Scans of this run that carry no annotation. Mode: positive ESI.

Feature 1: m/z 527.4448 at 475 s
peak	Mass	RelativeIntensity
1	125.093	49
2	167.070	69
3	184.887	63
4	202.172	56
5	207.136	99
6	233.223	69
7	243.175	59
8	247.082	99
9	263.178	57
10	286.991	68
11	289.185	51
12	301.173	63
13	323.717	66
14	357.267	69
15	359.228	60
16	369.213	56
17	422.850	60
18	428.080	65
19	460.474	60
20	463.337	100
21	470.388	66
22	479.289	54
23	524.362	54
24	524.874	72
25	525.308	60
26	525.358	72
27	525.415	75
28	525.597	66

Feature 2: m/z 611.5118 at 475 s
peak	Mass	RelativeIntensity
1	74.079	40
2	119.084	40
3	133.104	44
4	177.099	44
5	183.149	42
6	199.096	42
7	205.092	41
8	218.130	48
9	227.186	46
10	261.146	42
11	315.158	41
12	337.284	42
13	359.192	41
14	416.292	45
15	477.327	44
16	507.345	40
17	534.387	43
18	549.422	42
19	565.341	43
20	582.403	70
21	607.461	52
22	608.424	53
23	608.456	86
24	608.759	46
25	609.091	65
26	609.425	100
27	609.467	87
28	609.767	56

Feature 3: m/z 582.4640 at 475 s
peak	Mass	RelativeIntensity
1	261.152	29
2	579.416	100
3	580.414	59

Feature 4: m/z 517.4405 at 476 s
peak	Mass	RelativeIntensity
1	59.069	6
2	74.088	7
3	107.092	9
4	111.077	7
5	117.075	7
6	128.950	8
7	129.070	6
8	144.057	7
9	145.102	6
10	149.045	7
11	149.176	7
12	153.021	6
13	155.085	6
14	163.108	12
15	197.000	7
16	215.177	7
17	233.115	11
18	235.156	6
19	240.174	7
20	261.147	100
21	262.152	22
22	295.239	6
23	303.809	6
24	379.315	7
25	441.348	7
26	473.815	7
27	477.328	7
28	515.389	8

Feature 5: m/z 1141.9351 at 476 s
peak	Mass	RelativeIntensity
1	158.962	42
2	166.093	44
3	209.199	41
4	226.948	79
5	262.920	41
6	265.968	67
7	292.873	47
8	306.896	50
9	343.256	48
10	366.235	46
11	383.365	43
12	396.254	48
13	470.924	42
14	475.271	44
15	518.377	42
16	529.357	49
17	560.398	45
18	561.424	44
19	589.410	81
20	631.463	46
21	633.450	100
22	633.503	62
23	659.443	47
24	960.138	46
25	1107.809	42
26	1107.955	42
27	1139.777	42
28	1140.249	43

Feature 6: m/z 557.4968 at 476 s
peak	Mass	RelativeIntensity
1	98.108	46
2	121.104	32
3	164.072	29
4	185.149	32
5	199.158	37
6	218.192	33
7	219.021	42
8	231.096	32
9	277.170	30
10	287.167	30
11	289.916	40
12	317.168	31
13	339.216	45
14	388.138	37
15	397.193	36
16	399.125	29
17	442.238	35
18	472.319	30
19	478.441	35
20	488.339	33
21	489.825	29
22	492.377	29
23	531.376	29
24	554.415	100
25	554.861	39
26	555.394	78
27	555.432	62
28	555.874	32

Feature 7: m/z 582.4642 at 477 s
peak	Mass	RelativeIntensity
1	395.369	60
2	579.415	100

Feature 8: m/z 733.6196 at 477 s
peak	Mass	RelativeIntensity
1	112.050	27
2	167.104	27
3	185.880	34
4	226.949	38
5	268.130	31
6	305.259	27
7	401.226	53
8	427.229	30
9	432.267	28
10	463.274	35
11	477.350	27
12	487.315	34
13	505.225	28
14	518.351	29
15	533.188	29
16	537.389	27
17	541.356	33
18	615.978	27
19	623.458	35
20	645.455	45
21	646.449	28
22	669.378	27
23	719.509	36
24	729.461	27
25	729.519	42
26	730.508	52
27	730.976	30
28	731.507	100

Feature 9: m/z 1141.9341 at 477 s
peak	Mass	RelativeIntensity
1	115.054	38
2	124.052	31
3	153.088	34
4	175.039	31
5	197.020	29
6	211.133	27
7	216.069	30
8	267.148	31
9	333.173	37
10	389.302	40
11	412.173	27
12	461.158	30
13	566.307	27
14	589.418	27
15	597.406	29
16	603.414	40
17	633.441	61
18	634.436	38
19	675.440	29
20	827.458	30
21	1003.659	28
22	1027.780	30
23	1077.766	30
24	1096.124	29
25	1115.280	30
26	1138.591	32
27	1139.801	100
28	1139.869	39

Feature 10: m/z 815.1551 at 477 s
peak	Mass	RelativeIntensity
1	145.030	28
2	164.092	28
3	171.122	27
4	184.072	27
5	216.275	31
6	251.166	27
7	293.302	27
8	311.186	28
9	315.280	28
10	322.238	32
11	419.310	39
12	473.366	39
13	499.302	28
14	503.342	32
15	517.663	29
16	531.280	30
17	543.393	27
18	604.322	30
19	651.428	38
20	668.915	28
21	676.057	30
22	683.164	31
23	759.560	36
24	811.580	34
25	811.667	33
26	812.527	28
27	812.590	64
28	813.563	100

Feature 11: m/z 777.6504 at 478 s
peak	Mass	RelativeIntensity
1	106.080	21
2	107.086	18
3	111.042	19
4	158.962	18
5	167.070	19
6	183.098	18
7	214.120	20
8	227.075	19
9	235.085	18
10	281.161	18
11	321.168	24
12	331.126	18
13	365.151	24
14	465.249	19
15	486.319	22
16	517.288	29
17	520.348	18
18	533.382	20
19	547.401	20
20	573.384	21
21	601.422	24
22	663.479	20
23	731.519	20
24	749.542	19
25	773.527	25
26	774.528	93
27	775.530	100
28	775.621	26

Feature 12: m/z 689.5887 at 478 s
peak	Mass	RelativeIntensity
1	106.903	14
2	109.027	18
3	132.833	14
4	147.112	14
5	198.048	14
6	263.130	17
7	267.122	19
8	267.187	22
9	269.137	15
10	311.166	14
11	328.218	16
12	361.237	18
13	362.238	23
14	363.204	18
15	372.821	16
16	373.255	15
17	407.238	18
18	430.289	17
19	433.233	17
20	442.292	18
21	493.357	14
22	520.317	18
23	533.399	18
24	565.408	16
25	671.452	17
26	685.487	21
27	687.456	71
28	687.493	100

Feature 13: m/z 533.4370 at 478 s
peak	Mass	RelativeIntensity
1	107.970	49
2	164.069	59
3	175.157	53
4	197.064	40
5	209.114	41
6	215.919	53
7	217.168	53
8	223.137	41
9	249.115	50
10	249.136	63
11	250.278	48
12	251.119	42
13	255.229	45
14	275.124	72
15	277.153	40
16	329.309	49
17	365.964	48
18	405.342	41
19	465.331	43
20	467.383	42
21	467.843	45
22	490.353	41
23	493.363	62
24	530.363	57
25	531.096	46
26	531.368	100
27	531.406	65
28	531.641	46

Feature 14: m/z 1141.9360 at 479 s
peak	Mass	RelativeIntensity
1	123.038	26
2	153.095	31
3	158.969	27
4	191.034	28
5	226.950	40
6	233.111	27
7	259.137	27
8	265.140	27
9	283.264	29
10	345.241	26
11	357.207	40
12	424.328	31
13	517.393	30
14	526.948	26
15	533.382	71
16	573.403	31
17	607.773	29
18	631.436	31
19	632.437	38
20	633.431	89
21	634.439	60
22	660.486	27
23	735.502	29
24	749.487	28
25	772.499	29
26	1030.627	27
27	1139.797	100
28	1140.229	32

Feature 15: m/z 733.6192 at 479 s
peak	Mass	RelativeIntensity
1	151.079	29
2	158.957	35
3	173.094	31
4	178.173	32
5	249.159	28
6	253.887	29
7	265.166	29
8	303.195	31
9	307.194	31
10	319.161	30
11	337.112	40
12	435.278	29
13	442.945	31
14	469.316	32
15	477.327	36
16	487.337	31
17	592.052	28
18	594.498	30
19	619.453	35
20	668.477	29
21	672.484	44
22	675.478	37
23	716.477	34
24	729.508	37
25	730.515	84
26	731.490	100
27	731.529	65
28	731.611	52

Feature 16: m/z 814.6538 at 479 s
peak	Mass	RelativeIntensity
1	193.087	27
2	201.161	27
3	226.951	34
4	243.182	32
5	270.251	28
6	291.174	27
7	335.224	51
8	357.076	27
9	362.927	31
10	421.376	39
11	423.317	41
12	448.276	28
13	499.297	29
14	501.295	40
15	503.334	31
16	533.373	38
17	534.387	28
18	562.343	29
19	604.408	27
20	649.342	27
21	723.130	27
22	749.569	35
23	786.521	29
24	797.580	32
25	811.534	44
26	811.546	46
27	811.569	100
28	812.575	43

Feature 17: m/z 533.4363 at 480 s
peak	Mass	RelativeIntensity
1	100.955	25
2	107.084	26
3	125.062	24
4	135.137	24
5	153.087	27
6	169.824	22
7	192.811	22
8	205.089	22
9	220.111	25
10	228.185	23
11	249.031	25
12	249.113	100
13	251.127	29
14	261.117	24
15	275.840	24
16	277.151	29
17	281.126	22
18	296.258	22
19	363.803	26
20	389.231	27
21	404.322	23
22	411.927	25
23	475.236	23
24	485.351	25
25	487.754	22
26	488.062	23
27	493.358	56
28	531.378	26

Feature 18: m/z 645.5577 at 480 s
peak	Mass	RelativeIntensity
1	132.982	12
2	314.211	13
3	317.172	15
4	323.746	12
5	329.231	14
6	347.220	19
7	357.251	16
8	361.198	24
9	363.223	15
10	369.216	11
11	373.257	25
12	417.312	12
13	443.317	21
14	450.822	14
15	461.297	15
16	521.148	14
17	527.341	11
18	533.383	15
19	539.008	12
20	554.365	11
21	574.122	16
22	575.375	11
23	577.419	13
24	601.426	12
25	641.472	11
26	642.458	20
27	643.112	11
28	643.472	100

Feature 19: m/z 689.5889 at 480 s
peak	Mass	RelativeIntensity
1	125.095	23
2	163.069	28
3	197.128	27
4	205.083	28
5	209.074	27
6	213.085	27
7	219.130	25
8	225.042	26
9	261.101	24
10	267.114	29
11	345.171	24
12	348.226	30
13	352.887	33
14	356.017	26
15	361.230	99
16	362.239	44
17	375.178	28
18	433.218	43
19	505.363	42
20	505.703	24
21	546.383	23
22	547.361	24
23	627.979	23
24	652.843	25
25	686.489	62
26	687.047	26
27	687.478	100
28	687.961	26

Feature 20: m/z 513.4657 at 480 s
peak	Mass	RelativeIntensity
1	95.087	68
2	138.822	67
3	163.110	58
4	167.081	91
5	167.104	76
6	173.183	79
7	192.110	76
8	201.810	80
9	203.027	77
10	207.121	59
11	209.126	77
12	235.137	97
13	267.057	79
14	300.176	62
15	303.157	59
16	313.277	64
17	320.072	73
18	321.232	67
19	368.056	64
20	380.858	59
21	417.231	59
22	499.751	61
23	506.267	64
24	508.439	74
25	510.374	62
26	511.329	67
27	511.387	100
28	511.515	83

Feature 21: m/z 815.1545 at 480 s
peak	Mass	RelativeIntensity
1	109.101	36
2	137.101	33
3	265.966	48
4	273.198	44
5	283.154	31
6	306.135	40
7	307.194	43
8	327.280	31
9	337.106	49
10	351.719	41
11	365.142	71
12	366.145	40
13	366.254	31
14	457.339	32
15	511.341	32
16	533.374	79
17	677.500	34
18	710.851	40
19	749.449	31
20	763.742	31
21	786.552	58
22	795.550	38
23	811.564	80
24	812.323	32
25	812.462	35
26	812.556	100
27	813.202	50
28	813.559	83

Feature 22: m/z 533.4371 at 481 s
peak	Mass	RelativeIntensity
1	72.068	73
2	107.088	55
3	153.100	56
4	163.112	53
5	219.790	56
6	234.829	50
7	245.117	49
8	249.108	56
9	275.120	61
10	279.987	60
11	294.174	60
12	317.208	47
13	337.204	47
14	337.237	48
15	338.348	51
16	343.341	55
17	345.145	51
18	347.220	52
19	374.000	49
20	449.283	97
21	453.808	49
22	486.021	49
23	489.697	64
24	504.612	73
25	515.372	60
26	531.384	78
27	531.418	100
28	531.834	51

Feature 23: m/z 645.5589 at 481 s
peak	Mass	RelativeIntensity
1	119.090	26
2	165.056	26
3	183.095	26
4	206.061	20
5	247.824	21
6	249.139	21
7	289.188	26
8	317.169	22
9	333.200	41
10	335.198	20
11	336.197	22
12	347.216	24
13	349.313	25
14	361.206	23
15	385.321	24
16	391.204	22
17	391.243	26
18	407.242	21
19	429.303	22
20	498.315	20
21	536.752	20
22	591.398	23
23	642.377	21
24	642.461	54
25	642.537	28
26	643.078	24
27	643.462	100
28	643.551	31

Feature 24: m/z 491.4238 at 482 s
peak	Mass	RelativeIntensity
1	101.057	65
2	104.999	58
3	107.085	58
4	121.100	56
5	145.100	53
6	149.091	50
7	150.096	49
8	167.106	69
9	175.968	62
10	177.133	50
11	191.053	73
12	210.117	51
13	235.132	87
14	251.112	51
15	265.149	64
16	268.156	51
17	319.175	49
18	351.215	49
19	376.956	51
20	397.676	49
21	414.363	60
22	431.398	53
23	450.336	53
24	487.842	50
25	489.055	64
26	489.298	94
27	489.351	90
28	491.431	100

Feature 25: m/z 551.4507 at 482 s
peak	Mass	RelativeIntensity
1	51.916	17
2	111.119	20
3	139.082	21
4	141.998	18
5	147.045	19
6	149.095	21
7	152.110	17
8	169.046	26
9	180.198	19
10	183.098	17
11	211.087	19
12	213.128	16
13	239.125	75
14	269.865	20
15	273.148	19
16	281.086	17
17	295.145	19
18	296.237	18
19	305.130	17
20	308.334	19
21	348.281	17
22	373.285	20
23	487.363	17
24	510.467	20
25	511.231	19
26	548.401	45
27	549.410	100
28	549.474	26

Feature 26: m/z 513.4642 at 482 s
peak	Mass	RelativeIntensity
1	109.104	36
2	116.037	44
3	139.070	61
4	155.087	49
5	175.107	49
6	177.160	42
7	209.108	41
8	226.946	41
9	226.985	56
10	231.102	41
11	231.135	36
12	233.077	47
13	233.117	46
14	234.104	54
15	235.128	38
16	239.222	40
17	261.140	53
18	294.798	41
19	307.148	51
20	367.331	47
21	399.852	44
22	430.296	36
23	443.313	49
24	444.318	51
25	446.311	36
26	447.349	36
27	475.257	41
28	511.401	100

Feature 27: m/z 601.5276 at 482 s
peak	Mass	RelativeIntensity
1	141.165	12
2	181.131	12
3	213.161	13
4	228.137	13
5	233.117	13
6	245.111	11
7	278.180	12
8	314.235	12
9	318.359	12
10	324.340	13
11	326.238	12
12	333.158	18
13	346.215	17
14	346.717	12
15	357.270	19
16	393.370	14
17	421.290	12
18	428.360	15
19	428.870	12
20	453.782	14
21	519.225	13
22	533.380	23
23	534.391	17
24	535.390	16
25	574.246	14
26	597.658	12
27	598.448	16
28	599.450	100

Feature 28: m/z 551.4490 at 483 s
peak	Mass	RelativeIntensity
1	97.099	20
2	119.088	22
3	125.044	23
4	141.068	21
5	148.044	25
6	168.061	17
7	214.163	19
8	221.231	19
9	224.964	17
10	239.126	83
11	252.924	17
12	255.156	17
13	282.114	17
14	295.148	20
15	297.149	19
16	313.264	22
17	327.291	19
18	335.250	20
19	381.083	29
20	479.354	17
21	482.280	18
22	496.121	18
23	517.364	19
24	534.391	22
25	540.236	19
26	548.392	28
27	548.453	22
28	549.408	100

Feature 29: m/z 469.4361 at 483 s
peak	Mass	RelativeIntensity
1	69.970	48
2	119.084	71
3	125.060	65
4	151.130	71
5	189.128	70
6	215.784	56
7	267.157	94
8	273.257	45
9	298.174	56
10	308.069	52
11	324.695	39
12	324.806	55
13	328.245	33
14	336.744	53
15	347.421	76
16	360.756	45
17	361.750	73
18	367.934	41
19	393.866	88
20	430.210	45
21	463.025	33
22	466.352	50
23	467.048	68
24	467.301	76
25	467.365	100

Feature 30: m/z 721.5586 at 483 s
peak	Mass	RelativeIntensity
1	95.085	14
2	97.097	16
3	195.057	15
4	211.096	17
5	226.952	14
6	277.153	14
7	293.155	23
8	345.202	14
9	377.226	15
10	377.323	16
11	433.234	17
12	437.208	35
13	438.214	18
14	445.264	14
15	451.223	14
16	479.332	19
17	533.374	56
18	533.404	29
19	553.381	18
20	630.973	15
21	642.917	14
22	701.467	22
23	703.461	16
24	718.340	14
25	718.483	26
26	718.534	18
27	719.394	31
28	719.506	100

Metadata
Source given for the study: LapTop
Instrument: maXis
Study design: 47 runs from 96-well plate positions, measured on a maXis instrument.
Study: LapTop v2
MassIVE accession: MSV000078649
